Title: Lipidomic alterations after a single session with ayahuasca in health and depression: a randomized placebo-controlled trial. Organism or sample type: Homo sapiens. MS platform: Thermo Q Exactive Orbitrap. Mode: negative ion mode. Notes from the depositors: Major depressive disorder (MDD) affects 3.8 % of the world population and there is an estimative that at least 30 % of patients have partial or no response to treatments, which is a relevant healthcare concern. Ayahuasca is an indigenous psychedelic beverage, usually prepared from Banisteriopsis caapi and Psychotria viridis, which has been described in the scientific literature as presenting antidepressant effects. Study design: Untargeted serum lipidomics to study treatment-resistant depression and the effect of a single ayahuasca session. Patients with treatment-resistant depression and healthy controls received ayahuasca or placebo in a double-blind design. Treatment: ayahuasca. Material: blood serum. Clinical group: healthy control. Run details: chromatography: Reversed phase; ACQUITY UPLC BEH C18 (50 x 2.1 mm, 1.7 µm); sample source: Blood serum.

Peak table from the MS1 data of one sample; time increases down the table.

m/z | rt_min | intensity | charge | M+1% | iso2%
276.9431 | 8.36 | 1.2e5 | - | - | -
341.1965 | 8.36 | 1.1e5 | - | - | -
316.9247 | 8.36 | 9.3e4 | - | - | -
694.2476 | 8.37 | 1.5e5 | - | - | -
302.9989 | 8.37 | 1.3e5 | - | - | -
354.0138 | 8.37 | 1.2e5 | - | - | -
517.3022 | 8.37 | 1.2e5 | - | - | -
116.0799 | 8.37 | 1.1e5 | - | - | -
485.2136 | 8.38 | 1.5e5 | - | - | -
375.1665 | 8.38 | 1.4e5 | - | - | -
257.1763 | 8.38 | 7.8e4 | - | - | -
465.0402 | 8.39 | 4.1e5 | - | - | -
182.9885 | 8.39 | 1.1e5 | - | - | -
341.2702 | 8.39 | 9.8e4 | - | - | -
465.4306 | 8.41 | 4.0e5 | 1 | 40 | -
391.3053 | 8.41 | 3.2e5 | - | - | -
509.3506 | 8.41 | 2.6e5 | - | - | -
141.0124 | 8.41 | 1.6e5 | - | - | -
168.0302 | 8.41 | 1.6e5 | - | - | -
624.2353 | 8.41 | 1.2e5 | - | - | -
255.9490 | 8.41 | 1.0e5 | - | - | -
545.2839 | 8.42 | 3.2e5 | - | - | -
522.2386 | 8.42 | 2.3e5 | - | - | -
446.2609 | 8.42 | 1.8e5 | - | - | -
535.4716 | 8.42 | 1.3e5 | - | - | -
465.0460 | 8.43 | 3.3e5 | - | - | -
387.2029 | 8.43 | 2.0e5 | - | - | -
203.0295 | 8.43 | 1.8e5 | - | - | -
663.5291 | 8.43 | 1.6e5 | - | - | -
291.0077 | 8.43 | 1.5e5 | - | - | -
343.1761 | 8.43 | 1.4e5 | - | - | -
412.9510 | 8.43 | 1.3e5 | - | - | -
194.9885 | 8.43 | 1.2e5 | - | - | -
467.2302 | 8.43 | 1.2e5 | - | - | -
449.0993 | 8.43 | 1.2e5 | - | - | -
264.9461 | 8.43 | 1.1e5 | - | - | -
393.1715 | 8.43 | 1.1e5 | - | - | -
226.1450 | 8.43 | 1.1e5 | - | - | -
337.2361 | 8.44 | 4.0e5 | - | - | -
506.2432 | 8.44 | 3.9e5 | - | - | -
503.2133 | 8.44 | 2.5e5 | - | - | -
481.2220 | 8.44 | 2.3e5 | - | - | -
463.2932 | 8.44 | 1.9e5 | - | - | -
793.5681 | 8.44 | 1.6e5 | - | - | -
466.5783 | 8.44 | 1.5e5 | - | - | -
173.0454 | 8.44 | 1.2e5 | - | - | -
243.1601 | 8.44 | 1.2e5 | - | - | -
323.2205 | 8.44 | 1.0e5 | - | - | -
531.2850 | 8.46 | 4.0e5 | - | - | -
509.3564 | 8.46 | 2.6e5 | - | - | -
381.3377 | 8.46 | 2.5e5 | - | - | -
369.3012 | 8.46 | 2.4e5 | - | - | -
126.9050 | 8.46 | 2.2e5 | - | - | -
913.5565 | 8.46 | 1.9e5 | - | - | -
141.0616 | 8.46 | 1.6e5 | - | - | -
200.1737 | 8.46 | 1.5e5 | - | - | -
390.2956 | 8.46 | 1.3e5 | - | - | -
279.0392 | 8.46 | 1.3e5 | - | - | -
390.9145 | 8.46 | 1.2e5 | - | - | -
306.0266 | 8.46 | 1.2e5 | - | - | -
229.1445 | 8.46 | 1.1e5 | - | - | -
245.1030 | 8.46 | 1.0e5 | - | - | -
433.3174 | 8.46 | 1.0e5 | - | - | -
209.0044 | 8.47 | 1.5e5 | - | - | -
229.0448 | 8.47 | 1.3e5 | - | - | -
280.2363 | 8.47 | 1.2e5 | - | - | -
215.1288 | 8.47 | 1.1e5 | - | - | -
454.2917 | 8.48 | 3.5e5 | - | - | -
466.3373 | 8.48 | 3.2e5 | - | - | -
391.3158 | 8.48 | 2.9e5 | - | - | -
217.0139 | 8.48 | 2.7e5 | - | - | -
789.6126 | 8.48 | 1.8e5 | - | - | -
466.0417 | 8.48 | 1.6e5 | - | - | -
149.0608 | 8.48 | 1.4e5 | - | - | -
159.1026 | 8.48 | 1.0e5 | - | - | -
394.9810 | 8.48 | 1.0e5 | - | - | -
318.9952 | 8.49 | 2.2e5 | - | - | -
480.2259 | 8.49 | 1.9e5 | - | - | -
180.0667 | 8.49 | 1.9e5 | - | - | -
411.3483 | 8.49 | 1.7e5 | - | - | -
134.8651 | 8.49 | 1.4e5 | - | - | -
689.3633 | 8.49 | 1.2e5 | - | - | -
173.0820 | 8.49 | 9.3e4 | - | - | -
537.4878 | 8.50 | 2.2e5 | - | - | -
271.1190 | 8.50 | 1.6e5 | - | - | -
293.8912 | 8.50 | 1.2e5 | - | - | -
112.9824 | 8.50 | 1.1e5 | - | - | -
228.0453 | 8.52 | 2.2e5 | - | - | -
855.5918 | 8.52 | 2.0e5 | - | - | -
200.9452 | 8.52 | 1.4e5 | - | - | -
495.3180 | 8.52 | 1.3e5 | - | - | -
123.9019 | 8.52 | 1.1e5 | - | - | -
300.2626 | 8.52 | 1.1e5 | - | - | -
141.0124 | 8.53 | 2.5e5 | - | - | -
248.0800 | 8.53 | 1.9e5 | - | - | -
358.9459 | 8.53 | 1.6e5 | - | - | -
224.9929 | 8.53 | 1.6e5 | - | - | -
203.0295 | 8.53 | 1.5e5 | - | - | -
269.0133 | 8.53 | 1.5e5 | - | - | -
255.1238 | 8.53 | 1.5e5 | - | - | -
393.2674 | 8.53 | 1.4e5 | - | - | -
407.2938 | 8.53 | 1.2e5 | - | - | -
377.0034 | 8.54 | 2.0e5 | - | - | -
588.3075 | 8.54 | 1.7e5 | - | - | -
140.9724 | 8.54 | 1.5e5 | - | - | -
415.2332 | 8.54 | 1.4e5 | - | - | -
227.1291 | 8.54 | 1.4e5 | - | - | -
148.9702 | 8.54 | 1.1e5 | - | - | -
202.0295 | 8.55 | 2.3e5 | - | - | -
112.0016 | 8.55 | 2.0e5 | - | - | -
243.1603 | 8.55 | 1.4e5 | - | - | -
465.5668 | 8.56 | 3.2e5 | 1 | 50 | -
285.0264 | 8.56 | 2.0e5 | - | - | -
125.0971 | 8.56 | 1.9e5 | - | - | -
625.2871 | 8.56 | 1.8e5 | - | - | -
846.6197 | 8.56 | 1.8e5 | - | - | -
126.9051 | 8.56 | 1.7e5 | - | - | -
660.5539 | 8.56 | 1.7e5 | - | - | -
496.3406 | 8.56 | 1.5e5 | - | - | -
517.3019 | 8.56 | 1.5e5 | - | - | -
298.1565 | 8.56 | 1.5e5 | - | - | -
291.0078 | 8.56 | 1.4e5 | - | - | -
433.3163 | 8.56 | 1.3e5 | - | - | -
201.0768 | 8.56 | 1.3e5 | - | - | -
545.0148 | 8.56 | 1.2e5 | - | - | -
122.0328 | 8.56 | 1.2e5 | - | - | -
229.1444 | 8.56 | 1.2e5 | - | - | -
379.0542 | 8.56 | 1.1e5 | - | - | -
126.9872 | 8.56 | 1.0e5 | - | - | -
418.9676 | 8.56 | 9.0e4 | - | - | -
171.0663 | 8.56 | 8.7e4 | - | - | -
605.2521 | 8.58 | 1.3e5 | - | - | -
224.0231 | 8.58 | 1.3e5 | - | - | -
364.9855 | 8.58 | 1.2e5 | - | - | -
351.2517 | 8.58 | 1.2e5 | - | - | -
142.0121 | 8.58 | 1.0e5 | - | - | -
647.5111 | 8.59 | 2.1e5 | - | - | -
267.2329 | 8.59 | 2.1e5 | - | - | -
621.2985 | 8.59 | 1.9e5 | - | - | -
616.2723 | 8.59 | 1.8e5 | - | - | -
675.5421 | 8.59 | 1.6e5 | - | - | -
633.4942 | 8.59 | 1.3e5 | - | - | -
465.5819 | 8.60 | 3.5e5 | - | - | -
448.9963 | 8.60 | 2.0e5 | - | - | -
285.2074 | 8.60 | 1.4e5 | - | - | -
215.1288 | 8.60 | 1.4e5 | - | - | -
545.2282 | 8.60 | 1.2e5 | - | - | -
359.2082 | 8.60 | 1.1e5 | - | - | -
187.1339 | 8.60 | 1.0e5 | - | - | -
137.0275 | 8.61 | 3.5e5 | - | - | -
423.3841 | 8.61 | 3.5e5 | - | - | -
460.3307 | 8.61 | 2.8e5 | - | - | -
242.1762 | 8.61 | 2.6e5 | - | - | -
336.9099 | 8.61 | 2.0e5 | - | - | -
127.0401 | 8.61 | 1.7e5 | - | - | -
257.2396 | 8.61 | 1.7e5 | - | - | -
140.9722 | 8.61 | 1.5e5 | - | - | -
529.2695 | 8.61 | 1.2e5 | - | - | -
478.9867 | 8.61 | 1.1e5 | - | - | -
297.2800 | 8.63 | 2.8e5 | - | - | -
418.9138 | 8.63 | 2.2e5 | - | - | -
392.9051 | 8.63 | 1.4e5 | - | - | -
449.0991 | 8.63 | 1.4e5 | - | - | -
306.0267 | 8.63 | 1.3e5 | - | - | -
257.1031 | 8.63 | 1.2e5 | - | - | -
216.9919 | 8.64 | 3.3e5 | - | - | -
565.2674 | 8.64 | 2.0e5 | - | - | -
343.1761 | 8.64 | 1.2e5 | - | - | -
836.5383 | 8.65 | 1.7e5 | - | - | -
446.2610 | 8.65 | 1.6e5 | - | - | -
174.9925 | 8.66 | 1.8e5 | - | - | -
241.1446 | 8.66 | 1.7e5 | - | - | -
116.0800 | 8.66 | 1.5e5 | - | - | -
311.9014 | 8.66 | 1.5e5 | - | - | -
241.1808 | 8.66 | 1.3e5 | - | - | -
387.2761 | 8.66 | 1.2e5 | - | - | -
325.3114 | 8.67 | 3.9e5 | - | - | -
217.0140 | 8.67 | 3.2e5 | - | - | -
178.0954 | 8.67 | 1.8e5 | - | - | -
437.0254 | 8.67 | 1.7e5 | - | - | -
217.1080 | 8.67 | 1.7e5 | - | - | -
341.1958 | 8.67 | 1.2e5 | - | - | -
173.0456 | 8.67 | 1.2e5 | - | - | -
156.0049 | 8.67 | 1.2e5 | - | - | -
835.5349 | 8.69 | 2.7e5 | - | - | -
463.3286 | 8.69 | 2.3e5 | - | - | -
663.5291 | 8.69 | 2.1e5 | - | - | -
467.2311 | 8.69 | 1.7e5 | - | - | -
203.0295 | 8.69 | 1.5e5 | - | - | -
357.1917 | 8.69 | 1.4e5 | - | - | -
298.2467 | 8.69 | 1.3e5 | - | - | -
354.0141 | 8.69 | 1.2e5 | - | - | -
304.9641 | 8.70 | 2.3e5 | - | - | -
517.3017 | 8.70 | 2.0e5 | - | - | -
616.2717 | 8.70 | 1.9e5 | - | - | -
301.1657 | 8.70 | 1.9e5 | - | - | -
329.1606 | 8.70 | 1.6e5 | - | - | -
315.9273 | 8.70 | 1.6e5 | - | - | -
408.2866 | 8.70 | 1.6e5 | - | - | -
390.9142 | 8.70 | 1.5e5 | - | - | -
625.2868 | 8.70 | 1.4e5 | - | - | -
360.0180 | 8.70 | 1.3e5 | - | - | -
931.5671 | 8.70 | 1.2e5 | - | - | -
127.9965 | 8.70 | 1.0e5 | - | - | -
313.2390 | 8.70 | 1.0e5 | - | - | -
137.0275 | 8.71 | 3.9e5 | - | - | -
548.3137 | 8.71 | 3.1e5 | - | - | -
621.2080 | 8.71 | 3.1e5 | - | - | -
731.4766 | 8.71 | 2.0e5 | - | - | -
239.1289 | 8.71 | 1.8e5 | - | - | -
853.5349 | 8.71 | 1.7e5 | - | - | -
592.3210 | 8.71 | 1.5e5 | - | - | -
394.9810 | 8.71 | 1.4e5 | - | - | -
245.9969 | 8.71 | 1.3e5 | - | - | -
194.9887 | 8.71 | 1.3e5 | - | - | -
225.1134 | 8.71 | 1.2e5 | - | - | -
515.2813 | 8.72 | 2.8e5 | - | - | -
276.9431 | 8.72 | 1.7e5 | - | - | -
256.9461 | 8.72 | 1.6e5 | - | - | -
389.1816 | 8.72 | 1.5e5 | - | - | -
112.9823 | 8.72 | 1.4e5 | - | - | -
545.2272 | 8.72 | 1.4e5 | - | - | -
327.2539 | 8.72 | 1.4e5 | - | - | -
537.4875 | 8.72 | 1.2e5 | - | - | -
213.0771 | 8.72 | 1.1e5 | - | - | -
445.2681 | 8.73 | 3.3e5 | - | - | -
417.3409 | 8.73 | 3.1e5 | - | - | -
542.3004 | 8.73 | 2.5e5 | - | - | -
717.4619 | 8.73 | 2.5e5 | - | - | -
621.2623 | 8.73 | 2.1e5 | - | - | -
270.2523 | 8.73 | 2.1e5 | - | - | -
401.2187 | 8.73 | 1.7e5 | - | - | -
345.1554 | 8.73 | 1.6e5 | - | - | -
789.6133 | 8.73 | 1.6e5 | - | - | -
293.8911 | 8.73 | 1.0e5 | - | - | -
134.8653 | 8.73 | 1.0e5 | - | - | -
407.1868 | 8.75 | 1.5e5 | - | - | -
173.1182 | 8.75 | 1.4e5 | - | - | -
118.0411 | 8.75 | 1.3e5 | - | - | -
372.3041 | 8.76 | 2.7e5 | - | - | -
364.9857 | 8.76 | 2.1e5 | - | - | -
141.0614 | 8.76 | 1.8e5 | - | - | -
116.2039 | 8.76 | 1.8e5 | - | - | -
271.2281 | 8.76 | 1.7e5 | - | - | -
257.1395 | 8.76 | 1.6e5 | - | - | -
803.2630 | 8.76 | 1.6e5 | - | - | -
126.9050 | 8.76 | 1.5e5 | - | - | -
271.1191 | 8.76 | 1.4e5 | - | - | -
255.9491 | 8.76 | 1.2e5 | - | - | -
693.3017 | 8.77 | 2.6e5 | - | - | -
793.5681 | 8.77 | 2.3e5 | - | - | -
522.2385 | 8.77 | 2.1e5 | - | - | -
378.0592 | 8.77 | 1.7e5 | - | - | -
664.3219 | 8.77 | 1.5e5 | - | - | -
217.1081 | 8.77 | 1.4e5 | - | - | -
169.0170 | 8.77 | 1.1e5 | - | - | -
525.3095 | 8.78 | 2.8e5 | - | - | -
698.3291 | 8.78 | 2.3e5 | - | - | -
629.3397 | 8.78 | 2.0e5 | - | - | -
967.5529 | 8.78 | 1.7e5 | - | - | -
510.3531 | 8.78 | 1.6e5 | - | - | -
529.2693 | 8.78 | 1.5e5 | - | - | -
269.0131 | 8.78 | 1.4e5 | - | - | -
580.3391 | 8.78 | 1.3e5 | - | - | -
509.3591 | 8.80 | 4.0e5 | - | - | -
141.0234 | 8.80 | 3.4e5 | - | - | -
465.2533 | 8.80 | 3.0e5 | - | - | -
776.6158 | 8.80 | 2.8e5 | - | - | -
144.1110 | 8.80 | 2.2e5 | - | - | -
300.2629 | 8.80 | 1.7e5 | - | - | -
201.0769 | 8.80 | 1.7e5 | - | - | -
168.0302 | 8.80 | 1.5e5 | - | - | -
123.9020 | 8.80 | 1.4e5 | - | - | -
517.2659 | 8.81 | 4.0e5 | - | - | -
855.5926 | 8.81 | 2.2e5 | - | - | -
301.0107 | 8.81 | 1.8e5 | - | - | -
434.8606 | 8.81 | 1.3e5 | - | - | -
412.9512 | 8.81 | 1.1e5 | - | - | -
226.1450 | 8.81 | 1.1e5 | - | - | -
356.9648 | 8.82 | 1.6e5 | - | - | -
216.9175 | 8.82 | 1.6e5 | - | - | -
392.9050 | 8.82 | 1.6e5 | - | - | -
157.0506 | 8.82 | 1.4e5 | - | - | -
116.4532 | 8.82 | 1.3e5 | - | - | -
354.0142 | 8.82 | 1.2e5 | - | - | -
216.9916 | 8.83 | 3.8e5 | - | - | -
141.0111 | 8.83 | 3.2e5 | - | - | -
172.1425 | 8.83 | 2.2e5 | - | - | -
366.2702 | 8.83 | 2.0e5 | - | - | -
448.9972 | 8.83 | 1.7e5 | - | - | -
442.9794 | 8.83 | 1.4e5 | - | - | -
846.6200 | 8.83 | 1.3e5 | - | - | -
475.2531 | 8.83 | 1.2e5 | - | - | -
619.3253 | 8.83 | 1.2e5 | - | - | -
357.1918 | 8.84 | 1.8e5 | - | - | -
168.0197 | 8.84 | 1.6e5 | - | - | -
192.1395 | 8.84 | 1.4e5 | - | - | -
173.0819 | 8.84 | 1.4e5 | - | - | -
657.3712 | 8.86 | 2.0e5 | - | - | -
521.2771 | 8.87 | 3.3e5 | - | - | -
387.0259 | 8.87 | 3.2e5 | - | - | -
299.1498 | 8.87 | 1.8e5 | - | - | -
287.0446 | 8.87 | 1.8e5 | - | - | -
425.3644 | 8.87 | 1.8e5 | - | - | -
371.2081 | 8.87 | 1.7e5 | - | - | -
259.1190 | 8.87 | 1.5e5 | - | - | -
283.1552 | 8.87 | 1.0e5 | - | - | -
465.3612 | 8.88 | 3.7e5 | - | - | -
547.2960 | 8.88 | 3.6e5 | - | - | -
217.0138 | 8.88 | 3.3e5 | - | - | -
691.5606 | 8.88 | 3.2e5 | - | - | -
336.9644 | 8.88 | 2.1e5 | - | - | -
285.2709 | 8.88 | 2.0e5 | - | - | -
407.1868 | 8.88 | 1.9e5 | - | - | -
217.0875 | 8.88 | 1.8e5 | - | - | -
300.0808 | 8.88 | 1.6e5 | - | - | -
445.2432 | 8.88 | 1.5e5 | - | - | -
209.9688 | 8.88 | 1.4e5 | - | - | -
408.2862 | 8.88 | 1.4e5 | - | - | -
112.9822 | 8.88 | 1.4e5 | - | - | -
280.2366 | 8.88 | 9.1e4 | - | - | -
487.2899 | 8.89 | 2.6e5 | - | - | -
327.1805 | 8.89 | 2.1e5 | - | - | -
605.2505 | 8.89 | 2.0e5 | - | - | -
717.4614 | 8.89 | 1.9e5 | - | - | -
194.9886 | 8.89 | 1.3e5 | - | - | -
125.0430 | 8.89 | 1.2e5 | - | - | -
141.0225 | 8.90 | 3.4e5 | - | - | -
843.5939 | 8.90 | 1.7e5 | - | - | -
301.1294 | 8.90 | 1.5e5 | - | - | -
466.4332 | 8.90 | 1.4e5 | - | - | -
227.1291 | 8.90 | 1.2e5 | - | - | -
495.3371 | 8.92 | 4.1e5 | - | - | -
465.0476 | 8.92 | 3.5e5 | 1 | 30 | -
497.3162 | 8.92 | 2.8e5 | - | - | -
839.5757 | 8.92 | 2.2e5 | - | - | -
509.3340 | 8.92 | 1.4e5 | - | - | -
333.1556 | 8.92 | 1.4e5 | - | - | -
300.2629 | 8.92 | 1.2e5 | - | - | -
465.5815 | 8.93 | 4.2e5 | - | - | -
548.2975 | 8.93 | 2.5e5 | - | - | -
543.3210 | 8.93 | 2.1e5 | - | - | -
621.2990 | 8.93 | 2.1e5 | - | - | -
509.3153 | 8.93 | 1.9e5 | - | - | -
125.0972 | 8.93 | 1.7e5 | - | - | -
257.1395 | 8.93 | 1.4e5 | - | - | -
356.9649 | 8.93 | 1.3e5 | - | - | -
229.1080 | 8.93 | 1.3e5 | - | - | -
377.0036 | 8.94 | 1.7e5 | - | - | -
256.9461 | 8.94 | 1.4e5 | - | - | -
137.0245 | 8.94 | 1.3e5 | - | - | -
341.1965 | 8.94 | 1.2e5 | - | - | -
697.3271 | 8.95 | 4.0e5 | - | - | -
367.3583 | 8.95 | 3.0e5 | - | - | -
519.3492 | 8.95 | 2.4e5 | - | - | -
203.0296 | 8.95 | 2.1e5 | - | - | -
415.2331 | 8.95 | 1.6e5 | - | - | -
200.9451 | 8.95 | 1.3e5 | - | - | -
392.9050 | 8.95 | 1.2e5 | - | - | -
257.1765 | 8.97 | 1.2e5 | - | - | -
465.5673 | 8.98 | 3.5e5 | - | - | -
243.1239 | 8.98 | 2.1e5 | - | - | -
776.6157 | 8.98 | 2.0e5 | - | - | -
116.5793 | 8.98 | 1.7e5 | - | - | -
299.1866 | 8.98 | 1.5e5 | - | - | -
327.1454 | 8.98 | 1.0e5 | - | - | -
563.2753 | 8.99 | 2.9e5 | - | - | -
116.3284 | 8.99 | 2.6e5 | - | - | -
360.0169 | 8.99 | 2.3e5 | - | - | -
391.3059 | 8.99 | 2.2e5 | - | - | -
637.3055 | 8.99 | 2.1e5 | - | - | -
174.9925 | 8.99 | 2.0e5 | - | - | -
255.9490 | 8.99 | 1.9e5 | - | - | -
201.0769 | 8.99 | 1.8e5 | - | - | -
215.1290 | 8.99 | 1.6e5 | - | - | -
217.0896 | 8.99 | 1.6e5 | - | - | -
629.3011 | 8.99 | 1.5e5 | - | - | -
545.2283 | 8.99 | 1.5e5 | - | - | -
461.2405 | 8.99 | 1.4e5 | - | - | -
122.0328 | 8.99 | 1.3e5 | - | - | -
551.3429 | 8.99 | 1.3e5 | - | - | -
217.1081 | 8.99 | 1.1e5 | - | - | -
245.9970 | 8.99 | 1.0e5 | - | - | -
887.5650 | 9.00 | 3.6e5 | - | - | -
146.0247 | 9.00 | 2.5e5 | - | - | -
215.0100 | 9.00 | 2.3e5 | - | - | -
433.3170 | 9.00 | 2.1e5 | - | - | -
131.0713 | 9.00 | 2.1e5 | - | - | -
343.1761 | 9.00 | 2.0e5 | - | - | -
227.1654 | 9.00 | 2.0e5 | - | - | -
517.2796 | 9.00 | 1.6e5 | - | - | -
330.9471 | 9.00 | 1.6e5 | - | - | -
801.2627 | 9.01 | 1.9e5 | - | - | -
747.3315 | 9.01 | 1.3e5 | - | - | -
239.1290 | 9.01 | 1.2e5 | - | - | -
200.1737 | 9.01 | 1.1e5 | - | - | -
276.9315 | 9.03 | 1.6e5 | - | - | -
221.0666 | 9.03 | 1.5e5 | - | - | -
428.9154 | 9.03 | 1.5e5 | - | - | -
216.9161 | 9.03 | 1.5e5 | - | - | -
